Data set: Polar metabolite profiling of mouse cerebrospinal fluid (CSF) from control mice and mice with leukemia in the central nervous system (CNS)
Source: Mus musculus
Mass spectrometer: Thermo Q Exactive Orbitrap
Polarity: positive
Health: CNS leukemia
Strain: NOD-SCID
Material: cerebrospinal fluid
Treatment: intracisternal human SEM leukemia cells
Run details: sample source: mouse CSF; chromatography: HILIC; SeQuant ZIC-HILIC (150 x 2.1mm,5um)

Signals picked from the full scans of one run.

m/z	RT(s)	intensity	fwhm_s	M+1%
586.273	130	4.3e6	5	-
165.046	130	3.9e6	19	-
573.192	130	2.8e6	11	-
239.148	132	8.5e6	11	-
396.131	132	7.6e6	8	-
189.046	132	6.9e6	21	19
402.211	132	2.7e6	5	-
224.083	133	1.0e9	18	13
207.057	133	2.0e8	19	14
222.067	133	7.6e6	27	16
572.258	133	3.2e6	8	-
192.159	133	2.8e6	11	-
254.093	135	1.9e8	18	14
224.092	135	5.8e6	18	-
225.081	135	3.9e6	18	-
208.069	135	2.7e6	19	-
206.073	136	8.3e6	19	-
221.119	138	3.3e6	18	-
251.084	138	2.9e6	18	-
265.109	140	4.9e7	18	15
235.099	140	3.1e7	16	13
195.122	140	1.6e7	21	-
595.242	140	2.8e6	13	-
137.071	143	1.7e7	14	8
221.101	143	3.8e6	16	-
240.068	143	3.7e6	27	-
221.110	144	7.1e8	21	12
295.120	144	9.7e7	21	17
237.105	144	2.7e7	22	-
121.076	144	2.0e7	18	-
223.051	144	5.0e6	22	-
240.078	146	4.0e8	18	14
195.057	146	2.3e7	16	13
177.046	146	8.0e6	16	11
205.041	146	6.5e6	18	13
209.072	146	5.8e6	18	18
151.031	146	4.7e6	29	9
114.091	146	4.6e6	13	-
221.099	146	4.5e6	19	-
222.109	146	4.3e6	22	-
226.098	146	3.7e6	18	-
325.130	148	1.4e7	24	17
190.097	149	7.1e6	14	11
195.076	149	2.8e6	29	-
221.092	151	4.5e6	26	-
341.140	151	4.3e6	11	21
167.081	152	2.7e8	16	9
239.066	154	3.9e7	32	-
149.071	154	3.1e7	18	7
251.094	154	7.3e6	22	18
212.095	154	6.7e6	129	-
125.071	156	1.0e7	13	8
138.091	156	3.2e6	14	-
281.104	160	9.5e6	21	16
151.096	162	9.9e6	16	6
251.102	164	8.6e6	24	-
95.060	164	7.1e6	10	6
206.138	167	8.2e6	18	12
311.115	168	1.5e7	26	-
197.092	168	9.6e6	21	11
169.097	168	6.1e6	29	-
313.112	168	5.0e6	26	16
187.060	168	3.2e6	18	-
111.055	172	5.7e6	14	7
202.180	173	2.4e7	26	12
158.117	173	4.5e6	22	9
171.076	173	3.0e6	19	-
312.118	173	2.7e6	27	20
156.065	175	1.4e7	49	8
118.086	175	4.6e6	40	-
157.060	175	4.0e6	14	-
196.060	175	3.3e6	27	-
124.058	178	4.1e6	5	-
128.051	178	3.9e6	10	-
155.081	180	1.8e8	16	7
166.097	180	3.4e7	32	9
102.055	180	2.6e7	8	5
74.096	180	2.5e7	58	5
83.060	180	2.0e7	18	4
137.071	180	1.4e7	14	8
122.081	180	5.4e6	59	-
239.175	181	8.0e6	19	13
123.055	183	1.8e8	11	6
144.982	183	4.8e6	6	-
212.055	184	9.4e6	30	10
154.050	184	3.8e6	16	9
153.066	186	2.0e7	16	8
97.076	186	6.0e6	16	4
134.081	186	5.1e6	16	7
168.065	188	8.0e6	21	9
171.113	188	3.4e6	146	-
237.042	188	2.9e6	24	13
141.066	189	1.1e7	18	7
199.107	189	2.8e6	24	-
90.055	191	2.8e6	14	-
201.087	192	4.4e6	27	10
200.055	192	3.9e6	21	9
417.020	194	2.1e7	21	19
313.102	194	1.5e7	16	16
144.982	194	1.1e7	19	5
232.081	194	7.4e6	18	11
128.070	194	3.6e6	13	7
227.102	194	3.2e6	33	12
74.096	196	2.1e7	40	-
113.071	196	2.0e7	8	-
136.087	196	4.0e6	24	10
148.097	197	5.2e6	33	-
187.071	199	6.1e6	16	8
130.086	199	5.3e6	16	7
126.055	199	4.5e6	16	-
172.060	199	4.3e6	14	7
142.050	203	8.7e6	16	7
121.076	203	3.5e6	27	-
354.155	207	4.9e6	13	14
83.060	208	6.5e6	8	-
326.124	208	3.8e6	11	11
88.076	208	2.6e6	30	-
127.086	210	1.2e8	27	6
343.130	210	3.1e7	13	15
342.133	210	7.8e6	13	-
109.076	210	3.9e6	29	10
217.070	210	3.0e6	21	14
139.086	210	2.8e6	21	-
170.081	210	2.6e6	25	-
185.092	211	3.5e8	24	9
101.071	211	5.1e6	24	6
477.949	211	3.5e6	62	-
474.008	211	3.2e6	21	19
198.076	216	6.4e6	21	13
83.060	216	6.3e6	8	-
113.066	216	3.0e6	10	-
269.112	216	3.0e6	51	-
114.068	216	2.7e6	10	11
221.092	218	2.9e6	22	-
113.075	218	2.6e6	19	16
113.071	219	4.0e8	13	5
114.074	219	2.3e7	13	2
95.060	221	1.4e7	19	6
122.081	221	4.2e6	6	-
113.067	221	3.0e6	13	-
114.068	221	3.0e6	9	-
113.067	221	3.0e6	17	-
118.122	223	1.0e7	19	7
450.932	223	8.1e6	21	17
171.076	227	8.8e6	30	8
122.081	227	4.1e6	8	-
269.046	227	2.8e6	9	14
168.065	229	6.3e6	19	8
131.034	229	4.6e6	13	8
150.076	234	6.9e6	30	6
122.081	235	4.0e6	27	-
83.060	238	5.2e6	10	-
343.113	240	1.7e7	25	16
213.087	240	6.2e6	73	14
157.097	242	9.6e6	36	8
172.060	243	1.0e8	19	8
154.050	243	4.3e6	21	-
257.076	248	1.3e8	71	10
215.102	248	1.6e7	44	9
447.972	248	9.0e6	65	16
176.091	248	5.1e6	29	-
200.091	248	3.3e6	30	-
270.096	248	2.7e6	21	14
125.071	251	1.2e7	8	-
445.977	253	6.9e7	67	16
180.086	253	2.2e7	33	7
130.050	257	2.4e7	16	5
174.076	257	1.2e7	49	-
139.050	257	8.7e6	17	6
162.076	261	1.3e7	43	6
122.081	261	3.1e6	14	-
120.066	262	6.2e6	6	-
143.081	265	2.1e8	22	7
120.065	265	7.8e6	14	-
127.039	265	3.1e6	43	9
125.071	267	2.2e7	33	-
117.085	267	4.3e6	6	-
114.066	268	3.2e7	6	-
202.071	268	5.3e6	11	8
186.076	272	9.0e6	19	8
220.117	272	4.8e6	98	-
286.091	272	2.6e6	51	15
269.112	273	4.2e6	48	12
287.123	273	3.4e6	32	-
142.050	273	3.4e6	73	-
251.102	273	3.0e6	29	-
114.066	275	5.0e7	17	4
117.085	275	1.4e7	16	-
130.159	275	2.9e6	8	-
129.066	278	5.6e6	16	7
141.066	278	2.6e6	19	9
130.159	283	8.3e6	13	10
245.112	283	3.8e6	60	15
120.081	284	2.6e6	8	-
122.081	287	2.7e6	30	-
192.086	289	1.9e7	27	8
158.117	289	1.1e7	21	9
289.055	289	3.6e6	21	14
201.087	291	1.5e7	41	9
187.107	291	2.6e6	33	12
120.065	295	6.9e6	17	5
176.113	299	4.4e7	24	-
129.104	299	2.2e7	24	-
166.086	299	1.6e7	22	9
120.081	299	9.6e6	22	8
175.110	299	3.3e6	24	-
120.065	300	6.2e6	29	5
102.055	300	3.7e6	32	-
83.060	303	4.6e6	8	-
195.076	310	2.9e6	24	-
202.071	314	6.2e6	22	8
120.065	321	4.2e6	16	-
173.092	322	1.1e8	21	8
155.081	324	1.3e7	49	-
111.055	325	7.8e6	16	7
144.102	325	5.4e6	21	9
129.066	325	4.4e6	16	7
144.982	325	3.5e6	33	-
144.065	325	2.7e6	71	-
414.005	327	1.0e8	84	17
809.976	327	2.2e7	71	37
132.102	327	6.0e6	21	6
102.066	329	2.8e6	16	4
238.099	333	1.5e7	6	-
240.096	333	4.9e6	6	14
814.932	333	4.2e6	8	35
221.110	333	3.4e6	6	-
418.960	333	3.4e6	8	15
215.066	343	1.4e7	14	8
590.052	343	4.0e6	13	29
276.071	343	2.6e6	16	9
192.086	345	8.5e7	30	8
287.087	345	3.4e6	13	12
415.097	345	3.1e6	10	20
206.102	345	2.7e6	71	-
204.123	346	2.9e7	16	10
148.060	346	1.1e7	79	7
144.982	346	7.1e6	22	5
158.045	349	3.8e6	17	8
217.118	349	2.8e6	16	10
118.086	352	8.8e7	8	6
120.065	352	2.0e7	8	-
231.097	354	1.3e7	25	10
139.119	356	4.3e7	21	-
92.110	356	8.3e6	17	-
217.081	356	6.3e6	22	-
118.086	360	9.8e7	13	-
176.091	360	6.7e6	21	8
102.055	362	4.6e7	11	-
282.119	364	5.5e6	21	10
225.087	364	4.9e6	24	13
263.075	364	4.1e6	55	13
150.112	367	2.8e6	14	-
120.065	368	8.1e7	13	-
102.055	368	6.5e7	8	-
138.076	373	4.1e6	13	-
102.055	375	1.1e8	6	-
150.058	375	1.2e7	24	6
138.048	375	7.1e6	24	-
188.070	375	4.9e6	17	12
205.097	375	4.5e6	17	-
133.032	375	2.7e6	22	-
156.072	379	2.3e7	24	-
203.102	381	1.2e8	27	9
185.092	381	4.5e7	76	9
125.071	381	6.7e6	56	-
275.123	381	6.6e6	33	-
138.076	381	5.6e6	24	4
158.154	381	3.5e6	22	-
120.065	383	1.2e8	19	5
143.081	383	1.7e7	38	-
119.081	383	8.0e6	14	-
72.044	383	3.2e6	33	-
102.055	384	1.4e8	17	5
90.055	384	1.9e7	30	4
138.055	384	4.4e6	24	7
84.044	384	3.8e6	33	-
74.096	387	2.4e7	16	-
83.060	389	6.9e6	241	-
245.160	389	5.7e6	25	10
159.076	394	5.2e7	17	6
141.066	394	3.9e7	17	6
119.081	394	9.6e6	22	-
123.055	394	4.0e6	21	-
161.092	398	5.8e6	56	6
88.076	403	4.6e6	16	5
146.045	410	2.6e6	18	8
171.076	411	1.5e7	30	7
202.118	411	7.9e6	33	9
74.096	413	2.7e7	6	-
203.139	413	9.9e6	25	9
170.129	424	6.4e6	11	8
191.102	427	1.4e7	43	8
198.087	427	3.1e6	10	12
244.079	427	3.1e6	14	-
120.065	429	9.0e7	10	-
222.097	429	2.5e7	27	9
432.031	429	2.3e7	16	20
116.070	429	1.4e7	5	-
221.113	429	1.1e7	46	9
219.097	429	6.1e6	11	9
164.092	429	5.2e6	10	7
267.133	429	3.3e6	8	13
165.051	429	3.2e6	37	-
170.092	430	2.7e7	14	8
171.113	430	4.8e6	183	-
124.087	430	3.2e6	17	-
227.102	432	3.4e6	11	-
189.087	433	4.3e7	8	7
130.050	433	1.8e7	8	5
245.076	433	1.1e7	11	8
172.060	433	9.7e6	21	8
127.050	433	6.7e6	11	-
201.087	433	6.4e6	16	-
317.086	433	5.7e6	10	14
227.066	433	4.1e6	10	12
358.123	433	3.7e6	8	20
218.113	433	3.6e6	8	-
122.081	433	3.6e6	92	-
590.052	433	2.8e6	8	33
273.071	433	2.8e6	10	-
198.076	433	2.5e6	10	-
157.061	435	9.1e7	8	6
139.050	435	4.4e7	6	6
275.087	435	2.2e7	16	11
257.076	435	1.5e7	11	10
124.100	435	1.3e7	16	-
276.071	435	7.7e6	8	11
154.050	435	5.4e6	11	-
260.076	435	5.1e6	6	-
213.087	435	4.3e6	24	-
315.070	435	4.0e6	10	16
194.048	435	3.5e6	10	-
214.071	435	3.3e6	13	-
190.107	435	3.2e6	11	-
77.091	435	2.8e6	16	-
302.086	435	2.7e6	11	-
230.065	435	2.7e6	11	-
290.086	435	2.7e6	8	-
120.065	437	1.4e8	13	5
217.081	437	8.4e6	10	-
84.044	437	4.3e6	19	-
272.076	437	3.8e6	13	13
190.071	437	2.6e6	16	-
173.055	440	5.4e6	21	-
155.045	440	4.0e6	14	8
121.081	440	4.0e6	17	-
122.084	441	1.1e8	14	-
116.070	441	6.0e7	17	6
74.096	441	3.6e7	32	-
229.081	441	6.1e6	16	10
215.066	441	3.2e6	17	-
122.081	443	3.9e7	14	5
75.075	443	4.0e6	17	-
202.071	446	8.7e6	21	-
241.154	446	5.0e6	27	-
247.092	448	2.6e7	16	11
233.113	448	5.4e6	30	10
189.123	448	4.2e6	14	9
151.086	448	3.2e6	27	-
256.092	451	2.6e7	22	11
192.086	451	8.5e6	27	9
150.076	451	8.0e6	27	7
106.086	452	7.0e7	6	-
184.060	452	6.3e7	19	9
263.075	452	4.5e7	21	11
245.065	452	1.3e7	21	11
308.133	452	1.2e7	27	12
192.108	454	2.1e7	14	-
182.081	454	5.8e6	14	10
145.099	454	4.0e6	16	-
174.085	456	4.2e6	16	-
169.060	456	3.0e6	32	-
187.071	457	2.0e7	29	7
229.154	459	7.7e6	22	12
106.086	460	1.0e8	6	4
74.096	460	4.1e7	29	5
88.076	460	6.4e6	27	5
146.081	460	5.9e6	19	6
189.087	462	6.8e7	17	8
217.081	462	8.9e6	30	-
153.066	462	3.6e6	16	9
171.076	464	1.0e7	19	8
161.092	467	7.1e6	17	6
162.112	470	2.3e8	17	8
160.133	472	1.1e7	19	8
201.087	472	9.3e6	25	10
580.068	472	2.7e6	25	26
74.096	473	3.8e7	27	-
104.107	473	2.6e7	6	-
146.117	473	7.0e6	19	7
278.086	473	4.3e6	71	-
143.034	473	2.6e6	17	-
104.107	480	9.4e7	6	-
175.107	480	5.7e6	21	8
243.097	483	4.0e6	22	-
104.107	489	1.6e8	16	0
274.103	489	1.3e7	29	10
105.110	489	9.3e6	17	4
156.029	489	5.7e6	27	6
